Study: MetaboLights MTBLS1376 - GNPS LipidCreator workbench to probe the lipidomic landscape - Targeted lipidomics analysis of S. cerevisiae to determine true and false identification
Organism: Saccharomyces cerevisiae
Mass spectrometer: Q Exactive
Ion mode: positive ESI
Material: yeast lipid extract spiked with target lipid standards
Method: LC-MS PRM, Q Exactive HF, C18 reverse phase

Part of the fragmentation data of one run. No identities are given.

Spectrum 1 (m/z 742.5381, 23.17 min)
strong (>30%): 211.8989
medium (5-30%): 469.4148 211.9115 211.9279 211.9194 468.4131 211.9362 211.9442
weak (<5%): 553.5043 662.7836 102.0635 131.0620 168.1380 102.0680 289.1965

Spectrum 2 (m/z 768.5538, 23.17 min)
strong (>30%): 495.4398 467.4100
medium (5-30%): 579.5350 551.5026 712.5391
weak (<5%): 523.4738 712.5990 76.9295 504.8655 695.2475 550.4990 155.1426 585.7097 268.8421 97.9956 188.8334 166.8208 183.9136

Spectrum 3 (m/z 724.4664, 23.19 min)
strong (>30%): 211.9026
medium (5-30%): 211.8892 211.9296 211.9375 90.9771
weak (<5%): 226.7538 52.0149 400.7264 276.2800 271.9109 250.1828 232.0786 544.8278 319.1884 335.9323 221.0542

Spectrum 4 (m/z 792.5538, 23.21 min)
strong (>30%): 521.4566 547.4721
medium (5-30%): 493.4259 575.5038 519.4391 549.4884
weak (<5%): 712.6132 712.5503 158.9643 373.1846 80.8688

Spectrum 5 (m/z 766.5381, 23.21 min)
strong (>30%): 493.4250 495.4402 211.9055 467.4093 577.5199
medium (5-30%): 549.4885 465.3950 211.8920 521.4556 211.9321
weak (<5%): 211.9404 211.8835 211.9484 280.8133 336.3368 576.6970 81.0502 211.9566

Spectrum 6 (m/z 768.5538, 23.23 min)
strong (>30%): 495.4403 467.4097
medium (5-30%): 551.5023 579.5327 712.7017
weak (<5%): 523.4720 616.4786 494.4278 88.9525 188.8802 456.9343 358.8084 158.9064 93.1071 164.9613 61.0425

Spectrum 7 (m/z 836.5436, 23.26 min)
strong (>30%): 563.5031 577.5187 537.4875
medium (5-30%): 565.5185 549.4869 535.4712 551.5045
weak (<5%): 591.5349 712.6312 712.6994 392.0466 259.3206 200.1367 407.1289 79.1143 184.8039

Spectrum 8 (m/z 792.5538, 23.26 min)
strong (>30%): 521.4564 547.4717
medium (5-30%): 493.4239 575.5032 549.4868 712.5972
weak (<5%): 519.4401 741.0775 237.2222 56.0682 88.0771 205.0396 111.0968 789.5730 689.9178 169.8003 669.2056 154.9937

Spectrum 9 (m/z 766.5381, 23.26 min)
strong (>30%): 493.4248 495.4406 467.4094 577.5193 549.4868
medium (5-30%): 465.3942 521.4558 712.6482
weak (<5%): 712.5903 114.8916 294.3575 161.8337 193.0499 70.0962 106.1114

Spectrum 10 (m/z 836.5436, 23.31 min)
strong (>30%): 563.5034 577.5190 537.4878
medium (5-30%): 565.5192 549.4880 535.4722 551.5032 591.5336
weak (<5%): 579.5340 712.0972 239.2368 265.2527

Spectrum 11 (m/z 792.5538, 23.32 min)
strong (>30%): 521.4564 547.4725
medium (5-30%): 493.4245 575.5026 712.0605 549.4883
weak (<5%): 519.4376 521.4111 544.6909 301.8813 590.9257 92.8908 88.0048 87.1242 237.2209 464.1814 199.8255 78.0096

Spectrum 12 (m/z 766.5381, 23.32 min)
strong (>30%): 495.4404 493.4246 467.4097 577.5198 549.4876 465.3947
medium (5-30%): 521.4559 712.1085
weak (<5%): 54.0340 361.7970 326.3581

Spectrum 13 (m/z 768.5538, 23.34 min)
strong (>30%): 495.4405
medium (5-30%): 551.5027 467.4109 579.5339 712.6872 523.4709
weak (<5%): 496.3812 595.2308 246.8776 456.9774 171.2104 227.8148 61.9853 176.9958 468.4101 505.6951 188.8249 476.7807

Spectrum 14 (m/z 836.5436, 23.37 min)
strong (>30%): 563.5034 577.5188 537.4877
medium (5-30%): 565.5189 549.4879 535.4713 551.5041 591.5338
weak (<5%): 579.5353 712.0388 239.2364 362.0332 479.5379 190.9630 273.9470 229.8646 251.2372

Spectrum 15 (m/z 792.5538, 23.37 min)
strong (>30%): 521.4566 547.4725 493.4247
medium (5-30%): 575.5031 712.0239 519.4391 549.4858 521.4172
weak (<5%): 534.6379 294.8095 237.2217 459.4685 566.2860 509.4743 230.1441 91.9477

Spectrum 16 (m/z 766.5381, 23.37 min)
strong (>30%): 493.4251 467.4099 495.4400 577.5197 549.4890
medium (5-30%): 465.3933 521.4588 712.0638
weak (<5%): 123.1179 625.2512 102.1254 164.0392 55.9437 208.1553

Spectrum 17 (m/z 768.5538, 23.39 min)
strong (>30%): 495.4405 467.4098
medium (5-30%): 551.5050 579.5355 712.8365 712.7706
weak (<5%): 523.4724 175.9297 557.5311 159.8075 211.9099 72.8942 65.0621

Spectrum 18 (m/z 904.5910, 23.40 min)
strong (>30%): 605.5409 604.5378
medium (5-30%): 603.5344 211.8991 633.5727
weak (<5%): 632.5684 577.5104 265.2527 576.5055 266.2559 340.2923 211.9314 211.9401 211.9130 211.9219 575.5032 887.7959 339.2884

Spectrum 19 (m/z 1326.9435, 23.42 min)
strong (>30%): 523.4720 535.4720
medium (5-30%): 211.8942 211.9081
weak (<5%): 211.9168 225.2211 211.9339 211.9254 211.9422

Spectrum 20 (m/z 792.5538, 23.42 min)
strong (>30%): 521.4565 547.4716 493.4246
medium (5-30%): 712.6536 712.5873 575.5053 519.4391
weak (<5%): 278.7295 597.4028 371.7349 184.0736 281.2489 170.8322

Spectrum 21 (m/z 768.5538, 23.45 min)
strong (>30%): 495.4401 467.4080
medium (5-30%): 551.5013 579.5322 712.5825
weak (<5%): 712.5182 565.5013 186.0746 372.7650 100.9127 113.9076 199.9619

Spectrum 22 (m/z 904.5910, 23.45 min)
strong (>30%): 605.5410 604.5378
medium (5-30%): 603.5336
weak (<5%): 602.5225 633.5712 607.5557 266.2562 606.5529 265.2523 632.5692 576.5054 577.5101 887.7967 339.2903 340.2932

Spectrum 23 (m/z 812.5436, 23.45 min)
strong (>30%): 211.8956 211.9091
medium (5-30%): 211.9176 211.9260 211.9339 211.9426 211.9509 529.6729 735.5511
weak (<5%): 252.0920 70.9334 60.9748

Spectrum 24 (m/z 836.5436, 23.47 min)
strong (>30%): 211.9020
medium (5-30%): 211.9211 211.9296 211.9379 211.9458 211.9543 563.5021
weak (<5%): 96.0100 112.0625 148.8884

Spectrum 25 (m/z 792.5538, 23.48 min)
strong (>30%): 521.4572 547.4727
medium (5-30%): 493.4252 712.5716 396.3343 575.5034 519.4382 501.5036 125.8306 279.8157 219.9501 154.8995 522.4842

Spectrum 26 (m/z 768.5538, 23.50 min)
strong (>30%): 495.4404
medium (5-30%): 467.4094 551.5021 579.5316 712.6498 523.4720
weak (<5%): 691.4662 242.3046 78.0013 494.4258 543.4392 97.9847

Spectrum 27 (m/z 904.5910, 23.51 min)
strong (>30%): 605.5412 604.5379
medium (5-30%): 603.5330 607.5569 602.5225 606.5548
weak (<5%): 633.5704 265.2529 712.7331 266.2563 632.5690 601.5172 577.5091 576.5035 887.7925

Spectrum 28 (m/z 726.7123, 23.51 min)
strong (>30%): 211.8979
medium (5-30%): 211.9114 211.9198 211.9288 211.9375 211.9458 211.9543 549.1099 681.6430
weak (<5%): 379.0642 563.5108 345.3876 537.4741 249.0334 106.0420 71.0948 105.0480

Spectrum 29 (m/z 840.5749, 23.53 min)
strong (>30%): 211.9039
medium (5-30%): 211.8900 211.9144 546.7886 211.9321 211.9409 211.9493 211.8806 211.9578
weak (<5%): 437.7887 125.8690 297.2155 276.0926 529.4060 556.0019 445.2596 214.1939 62.9169

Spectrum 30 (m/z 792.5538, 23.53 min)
strong (>30%): 521.4556 547.4717
medium (5-30%): 493.4265 712.7212 575.5048 395.3311 396.3325 406.7937 64.9436 601.2538
weak (<5%): 521.5635 67.0531

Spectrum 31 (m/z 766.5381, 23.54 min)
strong (>30%): 493.4258 495.4410 467.4106 577.5174 549.4872 465.3921
medium (5-30%): 712.7726 521.4543 346.0590 212.1342 184.8835 409.9171 690.9598 92.9851 511.5172 433.0235

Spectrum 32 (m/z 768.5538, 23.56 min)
strong (>30%): 495.4402
medium (5-30%): 467.4101 579.5337 551.5042 712.8367 108.0809
weak (<5%): 107.9671 712.7733 523.4695 380.2892 66.9105 614.5382 96.9098 138.8702 188.9082 168.0182

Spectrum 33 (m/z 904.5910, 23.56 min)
strong (>30%): 605.5410 604.5376 603.5315
medium (5-30%): 607.5551 606.5509 712.8609 602.5215
weak (<5%): 633.5723 265.9254 266.2561 265.2534 708.7870 109.1013 393.7439 155.9563 875.8879 126.0543 166.0422

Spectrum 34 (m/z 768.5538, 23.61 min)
strong (>30%): 495.4408 467.4097
medium (5-30%): 551.5026 579.5318 712.6089 523.4743
weak (<5%): 108.0809 355.1313 665.5234 610.4514 390.9740 463.9573 88.0260

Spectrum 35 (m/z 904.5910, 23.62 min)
strong (>30%): 605.5494 603.5347 633.5822
medium (5-30%): 631.5657 577.5187 493.4251 604.5387 549.4868
weak (<5%): 265.2529 687.6270 712.6462 659.5972 712.7060 521.4557 102.1012 304.0674 100.1163

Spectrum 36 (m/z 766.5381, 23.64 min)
strong (>30%): 211.9336 211.9454 493.4253 495.4398 211.9110 211.9160 467.4104
medium (5-30%): 211.8892 577.5185 465.3930 549.4887 657.6036 328.9173 60.9225 372.1115 88.9963 114.0702 308.7643

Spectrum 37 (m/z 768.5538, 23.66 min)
strong (>30%): 495.4408
medium (5-30%): 551.5013 467.4110 579.5330 712.7253 712.6591
weak (<5%): 304.8100 375.7605 91.0347 88.0442

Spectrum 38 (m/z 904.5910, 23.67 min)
strong (>30%): 605.5497 603.5344
medium (5-30%): 633.5814 575.5034
weak (<5%): 547.4717 577.5192 265.2526 631.5662 339.2899 549.4879

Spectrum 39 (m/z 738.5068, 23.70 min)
strong (>30%): 211.9008
medium (5-30%): 211.9324 211.9232 211.9412 211.9496 211.9139 467.4098 465.3951 211.9582 211.8683
weak (<5%): 211.8784 203.9475 265.8193 722.4034 347.2856 464.7905 205.9577 625.5127

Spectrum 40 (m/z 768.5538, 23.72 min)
strong (>30%): 495.4397 211.9066 211.8922 467.4089
medium (5-30%): 211.9165 211.9346 211.9256 211.9429 551.5044 579.5328 211.9512 211.8820 211.9603 756.5820 364.8076
weak (<5%): 242.2787 309.3469 212.1341

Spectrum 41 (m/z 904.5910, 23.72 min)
strong (>30%): 605.5500 603.5346
medium (5-30%): 633.5815 575.5037
weak (<5%): 547.4725 265.2526 577.5190 631.5661 339.2897

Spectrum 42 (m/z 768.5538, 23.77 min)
strong (>30%): 495.4410 467.4104
medium (5-30%): 551.5011 579.5355 712.7121 523.4706 372.0129 133.9179 289.8315 308.8969
weak (<5%): 712.6451 98.0712 151.9566 350.9308

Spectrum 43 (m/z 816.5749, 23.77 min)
strong (>30%): 211.9013
medium (5-30%): 211.9330 211.9417 211.9237 211.9143 211.9503
weak (<5%): 211.8783 265.1519 547.0892 665.1061 621.7974 153.0817 358.2614 571.0445 290.9498 86.0151 429.8062 343.1119

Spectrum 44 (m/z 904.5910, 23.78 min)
strong (>30%): 605.5499 603.5345
medium (5-30%): 633.5813 575.5032
weak (<5%): 547.4714 265.2527 631.5660 577.5187 339.2896

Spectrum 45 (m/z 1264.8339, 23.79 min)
strong (>30%): 211.8960 211.9104 211.9299
medium (5-30%): 211.9387 211.9203 211.9477 211.9560 245.8055
weak (<5%): 93.1062 708.3517 160.9850 320.1343

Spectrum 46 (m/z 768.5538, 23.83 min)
strong (>30%): 495.4406
medium (5-30%): 467.4095 551.5029 712.7457 579.5342 571.2791 587.3846 58.9849 576.2547
weak (<5%): 405.7328 496.3915 107.9595 130.8619 90.9469 406.9996

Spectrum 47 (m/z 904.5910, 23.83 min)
strong (>30%): 605.5499 603.5344
medium (5-30%): 633.5812 575.5032 211.8976
weak (<5%): 547.4713 211.9370 631.5662 265.2527 211.9470 211.9267 577.5185 211.9139 549.4875

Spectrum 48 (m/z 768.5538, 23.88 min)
strong (>30%): 495.4400 467.4086
medium (5-30%): 579.5355 551.5067 712.5962 168.0769 54.9141

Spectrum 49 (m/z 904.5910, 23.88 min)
strong (>30%): 605.5496 603.5345
medium (5-30%): 633.5811 575.5032 549.4863 712.6412
weak (<5%): 577.5186 631.5659 603.4794 265.2534 397.1342 260.7603 92.0549 536.3458 153.9775 311.8191 179.1971 364.9225

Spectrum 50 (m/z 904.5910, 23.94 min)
strong (>30%): 605.5497 603.5341
medium (5-30%): 633.5787 712.6989
weak (<5%): 577.5148 549.4865 809.3496 351.2251 631.5595 349.2837 120.9925 705.2763 199.8069 684.4908 88.0514 77.0843

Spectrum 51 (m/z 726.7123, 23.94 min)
strong (>30%): 211.9338 211.9456 211.9128
medium (5-30%): 680.7232 590.7545 211.8898 211.8876 115.9077 96.0488 81.0146 546.8547 233.2815 256.2466 392.8677 722.4146 211.8663 149.8220 254.2466

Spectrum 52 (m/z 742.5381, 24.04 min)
strong (>30%): 211.9047 211.9386 211.9291
medium (5-30%): 211.9476 528.7774 211.9176 546.7877 211.8896 211.9575 211.8791 647.0127
weak (<5%): 312.7403 433.9940 215.0837 621.0839 166.0288 193.8836 233.7740

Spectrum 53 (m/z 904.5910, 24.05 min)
strong (>30%): 605.5503 603.5341
medium (5-30%): 712.6199 633.5818 575.5080 247.9675 399.8183 418.7386 408.0699 570.7451 68.9051 418.2700 135.8866 470.2050 182.9751 273.3149 129.0776

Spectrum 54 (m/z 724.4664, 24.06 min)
strong (>30%): 211.8933 211.9091 211.9312 211.9404 211.9207
medium (5-30%): 211.9496 211.8584 329.2679 250.9254 472.3792 155.8186 686.7047 714.0846 56.0279

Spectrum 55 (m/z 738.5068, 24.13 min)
strong (>30%): 211.9047 211.8897
medium (5-30%): 211.9444 211.9353 211.9263 211.9157 211.9532 467.4107 211.8794 129.0974
weak (<5%): 407.7462 71.0633 80.9311 223.9688 381.8481

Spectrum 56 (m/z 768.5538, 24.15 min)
strong (>30%): 211.8952 211.9105 211.9402 495.4397 211.9211 211.9312
medium (5-30%): 211.9490 467.4113 211.9581 579.5329 275.7185 68.0566 472.0138 248.1863 159.0667 489.8661 620.8251 223.9942

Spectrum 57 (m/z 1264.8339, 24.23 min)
strong (>30%): 211.9041 211.9400 211.9303 211.9496
medium (5-30%): 211.9181 211.8878 211.8762 625.6301 623.2769 112.1009 430.1885 133.9419 966.8564 504.3337 852.4203 1260.4615 301.7825 832.7004

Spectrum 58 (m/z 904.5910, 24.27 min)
strong (>30%): 211.9064 605.5490 211.9401 211.9305 211.9493
medium (5-30%): 211.8905 211.9191 603.5346 211.9589 211.8790 70.9887 152.0184 71.0636 425.8208 181.8752 540.9969
weak (<5%): 190.9957

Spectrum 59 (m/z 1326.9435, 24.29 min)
strong (>30%): 535.4722 523.4721
medium (5-30%): 211.8947 211.9104 211.9319 211.9415 211.9218 211.9503
weak (<5%): 662.5925 211.9602 297.1949 1196.9209 307.2594 556.3810 236.1180 305.9982 216.0950 197.9445

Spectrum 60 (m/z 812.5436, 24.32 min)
strong (>30%): 211.9026 211.9418 211.9317 211.9187 211.9521
medium (5-30%): 211.8850 211.9650 211.2430 211.8720 372.8571 71.0779 627.0863 627.8942 474.7249 109.0744 735.1946 184.8587 94.0554

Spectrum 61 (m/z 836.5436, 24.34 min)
strong (>30%): 211.8999 211.9421 211.9318 211.9180 211.9524
medium (5-30%): 663.7565 211.9663 498.5649 145.1856

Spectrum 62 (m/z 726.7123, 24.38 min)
strong (>30%): 211.9440 211.9323 211.9107
medium (5-30%): 680.7244 211.8894 89.0867 356.7929 60.9553 530.3688 134.1208 66.0658 105.9554 491.2706 328.3425 132.9378

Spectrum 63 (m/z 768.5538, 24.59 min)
strong (>30%): 211.8948 211.9104 211.9320 211.9414 211.9216
medium (5-30%): 211.9507 495.4405 143.0679 765.3737 610.3463 65.8839 577.7469 679.8859 150.8313 102.0886 252.3183
weak (<5%): 55.9102

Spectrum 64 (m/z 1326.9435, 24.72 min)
strong (>30%): 523.4720 535.4721 211.9395
weak (<5%): 908.1333 241.1362 1014.8244 591.1729 482.6990 188.8123 181.0532 178.9528 139.8619

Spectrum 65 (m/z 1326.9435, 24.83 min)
strong (>30%): 535.4721 523.4719
medium (5-30%): 712.7391
weak (<5%): 535.4291 712.8055 831.3793 422.3965 481.1935 299.3610 658.8082 246.9281 496.9737 96.9894 104.0454

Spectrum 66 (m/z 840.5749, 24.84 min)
strong (>30%): 211.9380 211.9501
medium (5-30%): 211.9176 211.8944 211.9269 88.9412 636.2224
weak (<5%): 623.1780 511.5125 211.8696 732.5466 177.8297 62.0645

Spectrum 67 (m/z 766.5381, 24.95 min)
strong (>30%): 211.9364 211.9478 211.8995 211.9198
medium (5-30%): 73.9604 624.1763 117.0825 402.3186 74.9357 112.8816 253.1012
weak (<5%): 73.9856

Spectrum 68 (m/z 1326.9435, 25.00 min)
strong (>30%): 523.4724 535.4719
medium (5-30%): 712.7468
weak (<5%): 803.4204 755.3057 231.2597 467.3733 219.7803 599.1401 140.1354 157.1725 195.2458 228.7367

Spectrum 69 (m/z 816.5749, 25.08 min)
strong (>30%): 211.9405
medium (5-30%): 108.0809 211.9278
weak (<5%): 628.8268 57.9527 300.6867 184.0732 81.0183 245.0995 348.0429 455.9347 182.9617 245.0066

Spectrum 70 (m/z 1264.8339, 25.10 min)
strong (>30%): 211.9357 211.9478
medium (5-30%): 211.9183 211.9122 211.8901 119.0364
weak (<5%): 994.3091 337.9308 160.8041 105.1398 167.9830

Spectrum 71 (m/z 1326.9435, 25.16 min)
strong (>30%): 523.4722 535.4722 211.9086
medium (5-30%): 211.9337 211.8904 211.9436 211.9221 211.9543
weak (<5%): 211.8774 880.8739 423.7640 281.3316 372.4575 353.8052 300.2386 469.9411 289.9846 218.7988

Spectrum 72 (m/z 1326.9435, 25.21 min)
strong (>30%): 535.4722 523.4725
medium (5-30%): 712.7207
weak (<5%): 697.8475 714.9643 562.2902 996.0557 214.7506 312.1969 730.1266 244.1948 150.9609

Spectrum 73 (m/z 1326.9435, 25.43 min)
strong (>30%): 523.4717 535.4717
medium (5-30%): 712.7208 1006.7646 358.6861 284.9851
weak (<5%): 243.1891 959.0425 253.0793 92.0786 225.7373

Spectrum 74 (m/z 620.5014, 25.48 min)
strong (>30%): 211.9408
medium (5-30%): 211.9282 522.5237
weak (<5%): 253.2261 73.0290 71.1034 599.1546 473.6707 475.1469 200.8377 91.0381 64.9228
